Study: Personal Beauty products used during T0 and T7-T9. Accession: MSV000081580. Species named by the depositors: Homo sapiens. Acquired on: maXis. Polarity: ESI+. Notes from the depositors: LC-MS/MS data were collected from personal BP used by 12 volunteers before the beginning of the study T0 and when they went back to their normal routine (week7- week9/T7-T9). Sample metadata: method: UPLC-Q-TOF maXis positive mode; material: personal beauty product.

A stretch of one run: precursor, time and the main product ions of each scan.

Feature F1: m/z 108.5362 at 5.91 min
mass | Rel. Int. %
---: | ---:
75.4956 | 19
86.3465 | 19
95.5131 | 23
97.5129 | 19
98.5115 | 100
106.0367 | 27

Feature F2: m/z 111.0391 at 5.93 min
mass | Rel. Int. %
---: | ---:
74.9748 | 28
87.0035 | 100
88.0249 | 63
97.0281 | 58
99.0107 | 19
102.0162 | 29
108.0153 | 27

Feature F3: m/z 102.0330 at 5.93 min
mass | Rel. Int. %
---: | ---:
79.0181 | 38
84.9592 | 28
88.0243 | 100
89.0234 | 43
91.0257 | 41
97.0278 | 76
100.0321 | 72

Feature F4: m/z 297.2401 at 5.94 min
mass | Rel. Int. %
---: | ---:
97.0973 | 51
98.9850 | 41
125.0366 | 51
139.0722 | 65
153.0636 | 50
173.1262 | 60
187.0224 | 59
197.0577 | 56
211.0529 | 63
221.0664 | 77
221.8030 | 73
229.0739 | 52
238.1066 | 42
251.8868 | 41
254.2904 | 57
257.2503 | 44
268.8342 | 7
271.0945 | 67
275.2609 | 55
295.2250 | 47
297.2367 | 100

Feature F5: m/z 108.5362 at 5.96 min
mass | Rel. Int. %
---: | ---:
87.0036 | 53
97.9355 | 40
98.5113 | 100
98.5326 | 35

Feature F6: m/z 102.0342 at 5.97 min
mass | Rel. Int. %
---: | ---:
79.0146 | 94
80.0197 | 17
84.9574 | 22
88.0059 | 30
88.0228 | 100
93.8881 | 16
97.0274 | 52
99.0245 | 29
100.0340 | 27

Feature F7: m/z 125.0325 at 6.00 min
mass | Rel. Int. %
---: | ---:
82.0652 | 93
89.9674 | 100
125.0298 | 80

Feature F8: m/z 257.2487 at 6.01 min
mass | Rel. Int. %
---: | ---:
205.1823 | 55
213.0096 | 40
227.1012 | 47
257.2476 | 100

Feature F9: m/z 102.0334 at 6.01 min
mass | Rel. Int. %
---: | ---:
79.0161 | 54
88.0210 | 100
90.0372 | 48

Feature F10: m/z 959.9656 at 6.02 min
mass | Rel. Int. %
---: | ---:
253.0365 | 12
297.8198 | 12
336.9505 | 12
356.1521 | 14
392.9294 | 22
451.1491 | 15
469.9108 | 24
559.9667 | 12
583.9080 | 13
636.7857 | 12
685.1892 | 14
711.3384 | 11
779.6359 | 9
786.9301 | 17
790.0449 | 12
821.6234 | 17
841.7521 | 17
894.8483 | 11
904.3945 | 9
909.0338 | 14
957.9979 | 10
959.9652 | 100

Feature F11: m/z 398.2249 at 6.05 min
mass | Rel. Int. %
---: | ---:
91.0512 | 32
125.0254 | 39
181.0943 | 44
194.9368 | 52
213.0039 | 43
275.0167 | 48
285.1706 | 36
296.3053 | 46
311.2482 | 28
312.9023 | 38
314.9699 | 48
339.1581 | 36
355.1922 | 41
359.2426 | 42
367.2332 | 38
382.2565 | 34
389.1475 | 38
395.0008 | 22
396.4577 | 57
398.2246 | 100

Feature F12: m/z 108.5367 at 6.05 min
mass | Rel. Int. %
---: | ---:
77.9982 | 100
86.9998 | 99
99.9247 | 21
100.1076 | 38

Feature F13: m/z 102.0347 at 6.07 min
mass | Rel. Int. %
---: | ---:
81.5222 | 59
82.0202 | 20
88.0291 | 63
88.5229 | 55
90.5245 | 68
97.2422 | 11
99.5276 | 100

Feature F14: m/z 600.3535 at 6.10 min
mass | Rel. Int. %
---: | ---:
107.8500 | 40
125.0321 | 36
135.0794 | 30
136.0743 | 33
149.0614 | 32
158.9607 | 26
209.1178 | 100
210.1200 | 48
226.1329 | 23
235.1371 | 25
299.1644 | 90
326.2179 | 22
330.9742 | 23
350.1857 | 22
370.2260 | 23
376.2519 | 30
416.2390 | 22
431.2406 | 36
553.4373 | 27
555.0941 | 32
566.9693 | 22
600.3486 | 40

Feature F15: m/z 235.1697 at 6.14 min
mass | Rel. Int. %
---: | ---:
89.0571 | 24
176.9794 | 46
179.1080 | 100
181.1586 | 58
187.9505 | 6
192.9463 | 42
194.9841 | 46
219.0492 | 45

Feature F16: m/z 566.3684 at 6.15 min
mass | Rel. Int. %
---: | ---:
108.0483 | 18
117.0915 | 19
131.1106 | 23
135.0792 | 30
173.0993 | 16
175.1093 | 16
176.1156 | 24
209.1137 | 20
214.9144 | 15
258.9238 | 16
262.2355 | 15
265.1799 | 100
266.1790 | 31
303.0435 | 18
311.1992 | 15
325.1980 | 31
326.1996 | 16
356.9254 | 21
372.0836 | 15
533.1244 | 19
549.3452 | 51
550.3177 | 17

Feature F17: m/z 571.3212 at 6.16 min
mass | Rel. Int. %
---: | ---:
205.0884 | 20
277.1737 | 25
303.0572 | 22
331.1876 | 16
343.0500 | 17
349.2228 | 16
378.8515 | 17
383.1470 | 19
399.0450 | 20
402.3958 | 17
409.9077 | 18
447.2515 | 16
459.2499 | 16
471.2000 | 21
511.4765 | 21
531.5345 | 31
532.0093 | 23
539.4912 | 21
540.4798 | 25
540.5168 | 15
568.3903 | 15
571.3226 | 100

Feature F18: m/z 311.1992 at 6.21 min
mass | Rel. Int. %
---: | ---:
113.1366 | 26
145.0333 | 38
177.1064 | 27
185.0592 | 31
217.0414 | 23
239.1261 | 18
253.1219 | 44
265.1700 | 22
265.9508 | 18
289.0173 | 7
293.2097 | 21
304.1173 | 23
309.1405 | 21
311.1998 | 100

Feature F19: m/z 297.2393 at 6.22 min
mass | Rel. Int. %
---: | ---:
80.9507 | 50
213.0504 | 44
239.2337 | 30
256.1609 | 46
257.2662 | 34
265.3125 | 9
271.0552 | 60
275.1559 | 40
279.2263 | 40
295.2216 | 43
297.2363 | 100

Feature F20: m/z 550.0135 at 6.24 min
mass | Rel. Int. %
---: | ---:
140.9989 | 56
143.0458 | 46
149.1222 | 38
168.9714 | 40
229.9232 | 37
231.0369 | 59
273.1738 | 48
277.1408 | 40
305.2000 | 62
314.2190 | 37
326.9685 | 50
335.0411 | 45
380.8393 | 39
414.9748 | 63
419.2256 | 57
431.9429 | 47
447.0080 | 43
469.9066 | 49
506.1898 | 42
520.0095 | 54
526.9960 | 100
540.5125 | 37

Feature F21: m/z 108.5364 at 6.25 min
mass | Rel. Int. %
---: | ---:
86.0032 | 36
94.7878 | 6
96.0111 | 39
97.5120 | 36
98.0130 | 41
98.5119 | 100
98.5680 | 11
102.7463 | 6

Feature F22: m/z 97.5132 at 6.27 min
mass | Rel. Int. %
---: | ---:
96.0130 | 100

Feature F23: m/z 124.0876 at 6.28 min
mass | Rel. Int. %
---: | ---:
79.0198 | 40
100.0331 | 39
109.0341 | 29
124.0853 | 100

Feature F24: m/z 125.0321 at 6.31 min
mass | Rel. Int. %
---: | ---:
124.0360 | 34
124.0880 | 34
125.0343 | 43
125.0812 | 100
125.1013 | 40

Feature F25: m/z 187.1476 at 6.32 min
mass | Rel. Int. %
---: | ---:
129.0631 | 41
131.0878 | 32
157.0914 | 23
160.0302 | 14
187.1469 | 100

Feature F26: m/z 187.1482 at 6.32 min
mass | Rel. Int. %
---: | ---:
148.1212 | 49
169.9548 | 55
173.0712 | 44
187.1461 | 100

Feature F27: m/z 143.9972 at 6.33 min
mass | Rel. Int. %
---: | ---:
84.9565 | 44
96.9993 | 57
108.9138 | 37
143.9960 | 100

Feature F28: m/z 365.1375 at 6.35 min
mass | Rel. Int. %
---: | ---:
90.9753 | 49
220.9363 | 40
248.0803 | 40
278.0184 | 22
280.1805 | 74
280.3103 | 33
281.1196 | 29
288.2337 | 21
289.2607 | 7
303.1784 | 33
305.1524 | 100
306.1637 | 83
308.3021 | 18
312.8742 | 46
320.1492 | 16
323.0047 | 24
327.1913 | 29
345.1705 | 54
347.2975 | 12
360.2267 | 37
363.1758 | 38

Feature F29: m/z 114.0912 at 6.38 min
mass | Rel. Int. %
---: | ---:
94.0422 | 22
114.0909 | 100

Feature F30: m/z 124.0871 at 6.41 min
mass | Rel. Int. %
---: | ---:
88.0227 | 32
91.0284 | 41
100.0300 | 32
102.9540 | 27
106.9908 | 27
124.0875 | 100

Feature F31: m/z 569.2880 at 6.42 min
mass | Rel. Int. %
---: | ---:
107.0463 | 45
111.0801 | 38
135.0825 | 40
173.0973 | 38
233.1871 | 42
265.1764 | 31
269.1797 | 27
286.1483 | 67
317.0372 | 44
317.2071 | 24
325.1814 | 41
326.0271 | 39
327.2020 | 32
340.9360 | 24
360.2870 | 33
362.9257 | 32
526.3889 | 22
531.2072 | 28
537.1664 | 23
540.4936 | 32
541.0206 | 27
569.2874 | 100

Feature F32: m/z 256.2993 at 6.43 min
mass | Rel. Int. %
---: | ---:
91.0511 | 20
103.0730 | 17
125.0299 | 26
141.9991 | 19
163.7967 | 15
194.8452 | 14
208.9297 | 20
229.0798 | 5
239.1413 | 29
240.2309 | 25
240.9894 | 21
256.2999 | 100

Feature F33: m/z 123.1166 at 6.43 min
mass | Rel. Int. %
---: | ---:
88.0226 | 100
90.1127 | 50
91.0284 | 53
95.0570 | 34
97.0267 | 46
99.9604 | 14
100.0260 | 53
109.0341 | 38
123.1184 | 60

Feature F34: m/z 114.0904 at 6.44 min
mass | Rel. Int. %
---: | ---:
83.0352 | 20
114.0906 | 100

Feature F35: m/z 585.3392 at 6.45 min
mass | Rel. Int. %
---: | ---:
89.0590 | 57
105.0686 | 74
135.0759 | 45
214.8735 | 67
220.0212 | 55
241.0697 | 72
243.0430 | 53
278.1111 | 66
285.1470 | 49
311.2095 | 54
335.1355 | 61
370.8611 | 33
393.7650 | 55
424.9801 | 58
426.0956 | 100
447.8360 | 61
465.2122 | 49
467.2038 | 55
506.2610 | 63
513.1998 | 43
569.2816 | 50
570.2886 | 82

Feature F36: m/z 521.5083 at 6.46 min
mass | Rel. Int. %
---: | ---:
109.0591 | 88
236.9605 | 86
255.0325 | 96
262.9699 | 100
277.7962 | 46
295.1019 | 39
311.9113 | 31
322.8045 | 46
338.1374 | 57
356.0019 | 56
404.1603 | 32
407.8736 | 54
418.1433 | 85
421.9324 | 38
453.9358 | 74
459.1604 | 47
460.4307 | 31
480.1489 | 40
486.3238 | 62
495.8792 | 56
498.1395 | 53
519.2750 | 53

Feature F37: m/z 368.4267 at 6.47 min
mass | Rel. Int. %
---: | ---:
159.9648 | 34
224.0022 | 39
240.1193 | 30
266.8754 | 7
286.8717 | 36
299.2004 | 23
301.1464 | 22
329.1178 | 32
368.4251 | 100

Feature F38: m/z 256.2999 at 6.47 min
mass | Rel. Int. %
---: | ---:
89.0590 | 23
115.0732 | 18
181.0836 | 29
189.8713 | 22
213.0474 | 22
256.2995 | 100

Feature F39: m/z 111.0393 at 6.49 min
mass | Rel. Int. %
---: | ---:
79.0305 | 37
81.5191 | 31
88.0413 | 6
90.5256 | 38
97.0257 | 35
98.5120 | 100
99.5118 | 30

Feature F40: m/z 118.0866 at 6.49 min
mass | Rel. Int. %
---: | ---:
83.0479 | 22
118.0847 | 100

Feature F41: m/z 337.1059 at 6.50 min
mass | Rel. Int. %
---: | ---:
150.0534 | 30
229.9775 | 18
261.0651 | 29
293.7002 | 7
296.8772 | 22
303.1716 | 22
321.7805 | 11
331.2204 | 29
335.2025 | 22
337.1042 | 100

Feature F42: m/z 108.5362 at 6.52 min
mass | Rel. Int. %
---: | ---:
86.0235 | 31
89.4196 | 31
91.9488 | 19
97.9906 | 24
98.5125 | 100
99.6586 | 12

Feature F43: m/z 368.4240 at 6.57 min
mass | Rel. Int. %
---: | ---:
117.8968 | 19
171.1126 | 8
188.8947 | 13
206.0889 | 10
206.1118 | 15
251.2056 | 18
256.3041 | 15
269.9501 | 15
305.2415 | 15
309.1474 | 9
321.1032 | 12
348.1278 | 12
349.2935 | 16
364.2411 | 5
364.8522 | 12
368.4245 | 100

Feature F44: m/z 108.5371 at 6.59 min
mass | Rel. Int. %
---: | ---:
87.0078 | 100
90.9488 | 76
93.8611 | 70

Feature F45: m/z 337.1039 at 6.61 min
mass | Rel. Int. %
---: | ---:
125.0276 | 37
139.1495 | 28
209.0647 | 45
236.9360 | 36
243.0368 | 44
278.8907 | 36
279.1730 | 27
280.2170 | 30
280.8329 | 10
313.2208 | 47
314.1342 | 9
314.3597 | 37
333.8884 | 30
337.1066 | 100

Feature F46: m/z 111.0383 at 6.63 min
mass | Rel. Int. %
---: | ---:
74.9318 | 36
87.0037 | 49
88.0194 | 100
96.0083 | 59
97.0091 | 46
97.0286 | 48
98.0162 | 44
99.0148 | 58
99.0601 | 15
100.0142 | 52

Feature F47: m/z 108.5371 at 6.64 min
mass | Rel. Int. %
---: | ---:
86.9998 | 25
89.5061 | 38
91.0531 | 32
97.5168 | 41
98.5120 | 100
98.6233 | 7

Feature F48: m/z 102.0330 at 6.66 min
mass | Rel. Int. %
---: | ---:
79.0161 | 81
81.0384 | 63
88.0225 | 100
91.0266 | 83
97.0268 | 71

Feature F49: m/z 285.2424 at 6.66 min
mass | Rel. Int. %
---: | ---:
95.0862 | 85
119.0481 | 100
122.1064 | 60
140.0704 | 79
206.8889 | 49
221.1497 | 51
222.2059 | 40
239.1600 | 68
253.1785 | 78
261.1776 | 62
265.8828 | 33
266.0579 | 75
283.2236 | 21

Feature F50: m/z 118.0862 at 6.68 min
mass | Rel. Int. %
---: | ---:
100.0201 | 18
118.0869 | 100

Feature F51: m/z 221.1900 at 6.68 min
mass | Rel. Int. %
---: | ---:
81.0709 | 62
91.0550 | 29
95.0845 | 60
97.0679 | 45
107.0875 | 54
109.1028 | 55
121.1031 | 100
122.1098 | 79
147.1140 | 43
151.1146 | 42
153.1276 | 34
161.1311 | 45
177.8426 | 28
203.1826 | 31
206.0975 | 39

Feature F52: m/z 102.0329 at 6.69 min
mass | Rel. Int. %
---: | ---:
79.0163 | 61
88.0040 | 43
88.0214 | 100
99.9505 | 17
100.0301 | 29
102.0343 | 49

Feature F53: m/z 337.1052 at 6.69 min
mass | Rel. Int. %
---: | ---:
80.9471 | 71
89.0590 | 81
95.0823 | 60
117.0888 | 80
120.1350 | 79
126.0278 | 67
131.0856 | 63
151.0926 | 66
213.2449 | 54
288.2203 | 69
289.2912 | 37
290.9199 | 54
319.2884 | 60
333.7832 | 100
335.2303 | 61

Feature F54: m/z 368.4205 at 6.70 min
mass | Rel. Int. %
---: | ---:
91.0549 | 17
191.0538 | 15
211.0441 | 21
222.1020 | 20
268.2965 | 14
274.1635 | 13
286.8246 | 12
290.1911 | 20
327.1552 | 15
329.0926 | 16
338.8945 | 11
348.1166 | 14
350.3494 | 11
351.2802 | 13
368.4241 | 100

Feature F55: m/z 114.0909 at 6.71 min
mass | Rel. Int. %
---: | ---:
114.0927 | 100
114.1177 | 28
114.4152 | 4

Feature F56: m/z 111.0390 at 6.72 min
mass | Rel. Int. %
---: | ---:
79.0163 | 56
87.0035 | 80
88.0215 | 59
91.0246 | 40
97.0247 | 55
98.0024 | 54
99.0119 | 100
102.0362 | 73
108.0173 | 56
109.0175 | 48

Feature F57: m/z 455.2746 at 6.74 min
mass | Rel. Int. %
---: | ---:
91.0815 | 10
109.0985 | 14
133.0870 | 10
173.0737 | 16
177.1063 | 12
223.9724 | 10
225.1491 | 10
266.1484 | 13
307.2731 | 13
320.9713 | 12
385.1770 | 11
393.1906 | 12
405.2721 | 11
413.2026 | 11
414.0233 | 11
419.8157 | 15
441.3347 | 16
452.3911 | 9
453.2244 | 10
453.2583 | 14
453.3429 | 10
455.2759 | 100

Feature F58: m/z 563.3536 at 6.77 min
mass | Rel. Int. %
---: | ---:
219.0463 | 14
220.0212 | 15
291.2284 | 20
293.1724 | 37
293.2437 | 21
294.1704 | 29
295.1122 | 19
295.1976 | 14
295.2249 | 25
296.0624 | 16
300.8465 | 23
307.1826 | 11
325.2273 | 17
339.9421 | 15
385.1655 | 10
393.2130 | 10
403.1060 | 15
408.1669 | 12
409.8474 | 19
451.2419 | 11
514.1733 | 17
561.3962 | 100

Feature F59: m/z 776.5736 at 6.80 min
mass | Rel. Int. %
---: | ---:
133.0843 | 33
175.0960 | 39
288.9192 | 31
301.8782 | 22
387.8582 | 34
419.7710 | 26
440.2955 | 46
477.8256 | 35
507.0978 | 43
509.0111 | 35
511.7552 | 37
546.7556 | 23
549.0684 | 20
615.8012 | 32
620.2244 | 25
639.8190 | 24
670.6083 | 20
685.3554 | 22
704.6823 | 25
728.7708 | 22
728.9587 | 20
776.5695 | 100

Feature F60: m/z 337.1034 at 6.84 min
mass | Rel. Int. %
---: | ---:
85.1003 | 41
125.0321 | 46
140.0655 | 58
140.1479 | 13
142.9506 | 38
151.0947 | 63
152.9455 | 50
182.9449 | 43
218.1056 | 10
226.2123 | 49
237.9377 | 41
243.0398 | 51
252.9004 | 35
273.1078 | 19
278.9139 | 46
300.0468 | 58
302.3066 | 17
319.1161 | 47
337.1008 | 100

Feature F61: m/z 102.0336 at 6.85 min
mass | Rel. Int. %
---: | ---:
79.0158 | 75
88.0223 | 100
97.0281 | 55

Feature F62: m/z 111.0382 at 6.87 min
mass | Rel. Int. %
---: | ---:
82.9989 | 44
87.0072 | 58
97.0247 | 33
99.0126 | 100
100.0081 | 12
100.0340 | 66
102.0784 | 25
108.0173 | 54
109.0154 | 48
111.0402 | 58

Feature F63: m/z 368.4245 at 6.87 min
mass | Rel. Int. %
---: | ---:
175.1513 | 11
182.1123 | 14
189.0695 | 21
233.0475 | 13
249.0926 | 23
253.1186 | 23
274.9639 | 17
282.2773 | 12
284.9959 | 11
285.0698 | 5
303.1921 | 13
344.2291 | 15
346.7455 | 7
352.3130 | 16
354.2860 | 18
358.2409 | 13
366.2051 | 17
368.4221 | 100
